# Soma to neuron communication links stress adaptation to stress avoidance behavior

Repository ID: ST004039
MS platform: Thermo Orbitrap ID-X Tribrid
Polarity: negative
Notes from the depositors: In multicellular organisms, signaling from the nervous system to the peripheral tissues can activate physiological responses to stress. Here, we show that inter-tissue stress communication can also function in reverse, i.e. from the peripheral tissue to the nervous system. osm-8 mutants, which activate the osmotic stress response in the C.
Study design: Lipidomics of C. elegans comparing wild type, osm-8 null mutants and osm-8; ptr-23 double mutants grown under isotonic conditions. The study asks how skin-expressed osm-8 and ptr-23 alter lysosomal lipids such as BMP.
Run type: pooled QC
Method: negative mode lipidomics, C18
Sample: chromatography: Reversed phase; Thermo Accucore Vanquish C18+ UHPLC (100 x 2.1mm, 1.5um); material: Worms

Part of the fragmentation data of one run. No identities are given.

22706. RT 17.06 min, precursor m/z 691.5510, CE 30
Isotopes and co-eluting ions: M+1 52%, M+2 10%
194.2337/999
173.2595/918
122.9023/886
137.9687/879

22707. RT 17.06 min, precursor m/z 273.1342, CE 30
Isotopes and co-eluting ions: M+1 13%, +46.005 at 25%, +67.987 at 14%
273.1362/999
59.0139/964
213.0773/734
87.0089/416
113.0611/186
199.2332/178

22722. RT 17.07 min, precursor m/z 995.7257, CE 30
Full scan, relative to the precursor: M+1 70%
995.7267/999
154.0267/31
795.1066/28
267.1423/24

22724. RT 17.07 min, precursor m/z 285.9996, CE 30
59.0138/999
241.2922/187

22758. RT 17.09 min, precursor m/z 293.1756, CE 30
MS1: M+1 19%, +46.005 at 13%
193.1600/999
293.1788/588
249.1862/364
202.7259/284
101.7902/271
87.3661/269
184.6236/239
278.6552/226
78.6512/219

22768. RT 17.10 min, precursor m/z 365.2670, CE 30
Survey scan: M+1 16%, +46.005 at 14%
283.2633/999
59.0139/292
365.2695/233
73.5289/130
57.5516/129

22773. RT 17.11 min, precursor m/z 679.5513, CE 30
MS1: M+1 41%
619.5840/999
455.2187/861
665.2162/815
195.1255/787
338.1124/779
317.6806/653

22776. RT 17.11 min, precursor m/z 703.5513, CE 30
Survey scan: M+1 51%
88.4932/999
138.9238/973
613.9075/869
204.8584/836

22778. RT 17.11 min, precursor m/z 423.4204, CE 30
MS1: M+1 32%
423.4212/999
65.0473/7

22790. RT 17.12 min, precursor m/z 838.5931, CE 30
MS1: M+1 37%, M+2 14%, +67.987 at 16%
307.2643/999
279.2329/760
756.5907/652
281.2492/333
295.2632/317
157.1593/220
133.0166/201
113.8989/197
127.0155/180

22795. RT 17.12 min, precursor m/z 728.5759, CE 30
281.2485/999
728.5657/116
464.3138/90
282.2529/62
279.2329/52
281.2091/43
283.2647/42
267.2338/41
446.3080/39
255.2344/35

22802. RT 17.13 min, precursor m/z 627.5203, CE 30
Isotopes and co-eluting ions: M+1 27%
236.9949/999
81.6582/753
77.6330/661
178.1953/651
104.3702/554

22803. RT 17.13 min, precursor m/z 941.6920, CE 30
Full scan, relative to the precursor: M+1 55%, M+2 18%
141.0167/999
785.6542/236
227.6002/111
918.2278/94

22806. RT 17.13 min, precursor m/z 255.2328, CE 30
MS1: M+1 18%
255.2326/999
255.1980/68
255.2591/16
255.1606/12
255.3039/7
255.1229/6

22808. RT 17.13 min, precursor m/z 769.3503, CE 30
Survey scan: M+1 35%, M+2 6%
295.2643/999
307.2646/398
296.2688/264
309.2797/251
145.0511/203
308.2682/139
87.0086/126
310.2842/95
295.3069/64
291.6992/61

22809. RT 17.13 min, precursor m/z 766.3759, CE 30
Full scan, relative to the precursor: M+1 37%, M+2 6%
141.0172/999
143.0350/480
121.0298/378

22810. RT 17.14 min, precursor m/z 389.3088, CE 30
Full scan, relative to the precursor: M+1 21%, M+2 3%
59.0138/999
55.3621/34
114.0501/33
91.3305/33
97.7182/28
256.3314/28

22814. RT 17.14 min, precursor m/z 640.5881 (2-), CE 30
580.5666/999
543.0553/246
704.2817/202
145.4734/187
288.9987/185
1183.9341/182
373.8647/180
305.1864/174
133.4543/173
468.6390/170

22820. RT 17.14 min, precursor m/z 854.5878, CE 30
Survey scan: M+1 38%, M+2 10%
281.2486/999
311.2960/314
772.5862/270
295.2632/81
282.2523/65
309.2807/56
508.3436/55
773.5911/47
297.2810/30
140.0117/24

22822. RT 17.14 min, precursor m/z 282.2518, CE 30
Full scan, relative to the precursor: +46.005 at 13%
282.2516/999
201.0268/108
228.2398/70
245.0661/67

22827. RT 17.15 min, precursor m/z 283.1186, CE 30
283.2643/999
282.2515/15
283.1973/12

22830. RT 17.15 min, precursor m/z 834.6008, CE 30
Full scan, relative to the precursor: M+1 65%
301.2172/999
353.3435/697
168.0444/286
550.3952/243
257.2270/211
281.2502/210
91.9734/109
335.8081/107
341.9502/105
154.0578/105

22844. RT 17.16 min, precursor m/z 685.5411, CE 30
625.5917/999
624.5869/435
382.3682/117
383.3701/97
394.3685/90
253.2170/86
395.3721/85
623.5815/79
339.3264/62
340.3309/48

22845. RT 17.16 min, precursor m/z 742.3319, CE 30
281.2486/999
295.2641/580
478.3303/89
464.3143/53
460.3200/39
140.0116/24
446.3033/22

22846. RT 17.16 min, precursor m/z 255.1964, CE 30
255.1978/999
193.1218/85

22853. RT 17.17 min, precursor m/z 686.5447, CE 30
626.5984/999
625.5953/520
253.2194/154
382.3680/140
383.3701/139
624.5839/130
395.3742/102
396.3770/71
627.5886/70
384.3821/69

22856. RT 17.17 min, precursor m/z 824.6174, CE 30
281.2485/999
295.2642/500
742.5748/360
824.6176/170
478.3289/101
282.2527/62
460.3213/44
743.5809/41
296.2675/40
464.3140/39

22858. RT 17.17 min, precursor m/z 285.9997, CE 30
59.0138/999
169.8178/294

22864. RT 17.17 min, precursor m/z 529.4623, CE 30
529.4630/999
231.8442/142
491.7202/133
99.8866/119
124.1636/117
332.1388/117
99.0634/111

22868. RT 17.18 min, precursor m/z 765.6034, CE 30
141.0169/999
142.0207/115
747.4674/55
143.0349/50
96.8715/45
173.0440/43
132.8378/39
466.9516/38
87.0724/37

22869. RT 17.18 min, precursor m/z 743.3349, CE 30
281.2485/999
295.2640/404
282.2518/257
296.2675/120
478.3301/77
460.3206/36
464.3150/33
479.3331/32
140.0115/27
281.2794/21

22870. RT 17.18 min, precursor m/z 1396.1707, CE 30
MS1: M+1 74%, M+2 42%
281.2485/999
772.5850/406
311.2956/346
773.5837/85
282.2511/77
508.3380/70
295.2662/44
267.2340/29
196.0382/27
311.3388/27

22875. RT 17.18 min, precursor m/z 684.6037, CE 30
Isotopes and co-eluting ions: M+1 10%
625.5916/999
624.5873/189
395.3731/99
383.3716/99
382.3666/97
623.5812/82
394.3693/65
253.2168/64
626.5946/50
589.5732/44

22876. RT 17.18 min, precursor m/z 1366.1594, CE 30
281.2484/999
295.2640/335
743.5779/330
742.5747/308
282.2517/283
296.2678/110
478.3301/80
744.5863/36
460.3208/35
479.3335/33

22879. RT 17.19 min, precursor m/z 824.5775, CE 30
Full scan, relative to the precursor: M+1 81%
281.2486/999
295.2644/334
742.5758/305
478.3314/81
282.2512/72
743.5798/44
201.0777/42
201.1139/29
460.3198/25
464.3166/21

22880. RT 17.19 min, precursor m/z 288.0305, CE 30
59.0138/999
227.9730/172
203.9727/119
185.9631/68
228.9823/39

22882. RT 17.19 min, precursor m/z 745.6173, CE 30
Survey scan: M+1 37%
121.0294/999
281.2485/839
282.2519/766
623.5814/618
283.2566/251
122.0326/134
622.5813/130
296.2673/115
297.2706/87
481.3494/79

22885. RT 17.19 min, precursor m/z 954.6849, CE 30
141.0169/999
812.6662/332
632.6069/205
834.6439/193
331.1409/185
833.2569/181
202.1582/174
163.1368/164
260.2397/156

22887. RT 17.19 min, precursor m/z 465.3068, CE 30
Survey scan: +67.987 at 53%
59.0138/999
405.2872/278
50.0811/210
78.3026/202
301.0317/183
301.6283/178
92.3749/170
52.4868/170

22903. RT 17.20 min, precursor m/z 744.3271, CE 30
281.2485/999
282.2519/645
121.0293/370
622.5781/287
295.2642/201
296.2675/181
283.2548/94
479.3325/67
478.3294/44
480.3412/29

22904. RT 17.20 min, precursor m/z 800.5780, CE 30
269.2478/999
750.4592/491
680.4985/302
718.5713/270
556.7358/144
668.7474/135
326.1468/132

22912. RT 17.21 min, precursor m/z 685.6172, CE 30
625.5913/999
624.5867/148
383.3711/95
382.3670/90
395.3724/69
394.3694/61
626.5973/56
623.5823/56
253.2175/54
340.3313/44

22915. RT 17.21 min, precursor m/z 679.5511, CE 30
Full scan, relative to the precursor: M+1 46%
222.2709/999
85.6782/887
142.2073/762

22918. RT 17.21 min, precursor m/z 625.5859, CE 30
625.5891/999
383.3706/111
382.3635/106
577.5681/81
395.3722/68
253.2173/62
381.3569/50
607.5790/47
394.3686/46
340.3276/42

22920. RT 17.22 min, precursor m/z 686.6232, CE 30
626.5964/999
625.5949/202
624.5897/125
383.3728/123
395.3738/91
396.3771/78
254.2218/75
384.3754/69
253.2178/64
382.3694/64

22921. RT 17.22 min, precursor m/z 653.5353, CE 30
593.5707/999
592.5657/164
351.3456/164
350.3427/151
563.5589/99
561.5446/67
223.2065/57
249.2224/48
594.5773/46
307.3012/43

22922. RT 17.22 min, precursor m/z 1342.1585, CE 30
269.2482/999
719.5804/363
718.5756/359
270.2526/249
466.3349/89
1288.3501/76
1125.6072/67
596.1466/56
620.0507/55

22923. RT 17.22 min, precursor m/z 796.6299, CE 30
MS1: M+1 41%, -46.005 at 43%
173.0453/999
173.0813/108
155.0344/91
129.0562/71
87.0087/44
746.4571/39
111.0459/34
174.0487/24
173.1185/22

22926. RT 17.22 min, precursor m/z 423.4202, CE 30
423.4207/999
106.6602/265
205.6997/235
89.3073/232
53.4878/226
89.0777/216
141.9675/206
50.7894/201

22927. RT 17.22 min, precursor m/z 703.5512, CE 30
78.9188/999
80.9171/912
384.2389/464
275.0237/444
622.5797/415

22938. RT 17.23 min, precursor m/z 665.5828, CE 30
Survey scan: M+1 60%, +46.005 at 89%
622.5774/999
623.5812/211
380.3540/65
222.0475/51

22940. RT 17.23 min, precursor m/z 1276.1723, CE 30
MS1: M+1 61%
622.5710/999
886.0020/162
1226.1230/160

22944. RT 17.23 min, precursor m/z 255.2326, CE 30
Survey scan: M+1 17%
255.2326/999
255.1977/72
255.2589/16
255.1609/8
255.3036/8
255.2869/6

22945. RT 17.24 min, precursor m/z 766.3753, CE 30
141.0168/999
143.0343/214
622.5776/71
142.0203/67
143.0216/47
99.0450/44
748.4584/36
623.5843/33

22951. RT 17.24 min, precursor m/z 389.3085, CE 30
59.0138/999
195.1167/44
111.6690/41
63.6999/35

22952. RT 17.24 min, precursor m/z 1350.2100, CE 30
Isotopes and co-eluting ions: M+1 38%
724.6169/999
725.6229/897
682.6050/527
683.6066/453
723.6150/413
726.6223/380
681.6047/207
664.5981/179
684.6192/149
665.6039/130

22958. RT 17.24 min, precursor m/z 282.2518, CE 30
282.2524/999
57.5888/73
82.7395/72
133.2041/71
210.7897/69
93.7416/68
206.5236/67
62.9506/63

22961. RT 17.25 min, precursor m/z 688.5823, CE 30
455.3010/999
662.1698/984
119.1569/959
86.0553/915

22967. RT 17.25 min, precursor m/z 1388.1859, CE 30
931.5361/999
967.3051/987
249.2728/913
409.8536/885
767.6240/865

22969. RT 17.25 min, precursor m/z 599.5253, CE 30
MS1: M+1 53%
77.0738/999
101.2064/947
82.1676/914
197.1468/782
